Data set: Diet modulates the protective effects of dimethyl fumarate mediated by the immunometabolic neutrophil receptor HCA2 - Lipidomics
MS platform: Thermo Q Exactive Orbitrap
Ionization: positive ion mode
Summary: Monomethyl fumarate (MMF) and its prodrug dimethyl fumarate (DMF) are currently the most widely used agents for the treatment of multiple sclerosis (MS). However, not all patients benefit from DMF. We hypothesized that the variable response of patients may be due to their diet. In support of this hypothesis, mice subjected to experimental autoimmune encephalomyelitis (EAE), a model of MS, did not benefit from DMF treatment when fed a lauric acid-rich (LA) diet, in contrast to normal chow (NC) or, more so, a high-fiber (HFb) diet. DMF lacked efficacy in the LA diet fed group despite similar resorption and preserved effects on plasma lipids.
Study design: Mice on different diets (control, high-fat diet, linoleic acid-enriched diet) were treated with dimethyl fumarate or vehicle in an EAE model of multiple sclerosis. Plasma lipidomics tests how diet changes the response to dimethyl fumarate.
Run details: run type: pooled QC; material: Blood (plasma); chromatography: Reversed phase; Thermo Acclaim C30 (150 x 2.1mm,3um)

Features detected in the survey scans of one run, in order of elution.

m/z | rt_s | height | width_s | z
766.573 | 700 | 1.2e6 | 20 | -
1215.391 | 700 | 1.1e6 | 30 | -
1713.184 | 700 | 9.5e5 | 23 | -
1556.162 | 703 | 9.7e6 | 13 | 1
1694.208 | 703 | 9.3e6 | 13 | 1
1610.216 | 703 | 6.6e6 | 20 | 1
1658.214 | 703 | 5.0e6 | 17 | 1
1252.402 | 703 | 4.8e6 | 20 | 2
1670.708 | 703 | 4.0e6 | 13 | 1
982.689 | 703 | 3.5e6 | 13 | -
1634.231 | 703 | 3.3e6 | 17 | -
1632.226 | 703 | 3.2e6 | 20 | -
837.702 | 703 | 3.0e6 | 17 | -
1645.700 | 703 | 2.8e6 | 17 | 1
1264.404 | 703 | 2.7e6 | 17 | 2
1578.143 | 703 | 2.6e6 | 13 | 1
1682.708 | 703 | 2.6e6 | 10 | 2
2042.483 | 703 | 2.2e6 | 20 | -
2063.496 | 703 | 2.1e6 | 13 | 1
1239.395 | 703 | 1.8e6 | 20 | 2
2088.508 | 703 | 1.8e6 | 10 | -
837.512 | 703 | 1.7e6 | 13 | -
2075.999 | 703 | 1.5e6 | 13 | 1
1266.415 | 703 | 1.5e6 | 13 | -
1624.682 | 703 | 1.4e6 | 26 | -
2055.001 | 703 | 1.3e6 | 20 | -
2051.496 | 703 | 1.2e6 | 13 | 1
1631.220 | 703 | 1.2e6 | 26 | -
1612.682 | 703 | 1.2e6 | 30 | 1
1233.396 | 703 | 1.1e6 | 33 | 2
2031.987 | 703 | 1.0e6 | 13 | 1
2050.994 | 703 | 9.8e5 | 13 | 1
1586.212 | 707 | 7.3e6 | 13 | 1
1658.707 | 707 | 4.6e6 | 13 | 1
2065.011 | 707 | 3.1e6 | 13 | -
2482.808 | 707 | 2.0e6 | 13 | -
1651.688 | 707 | 2.0e6 | 17 | -
1675.685 | 707 | 1.9e6 | 11 | -
1688.181 | 707 | 1.9e6 | 23 | 1
1738.195 | 707 | 1.5e6 | 19 | 1
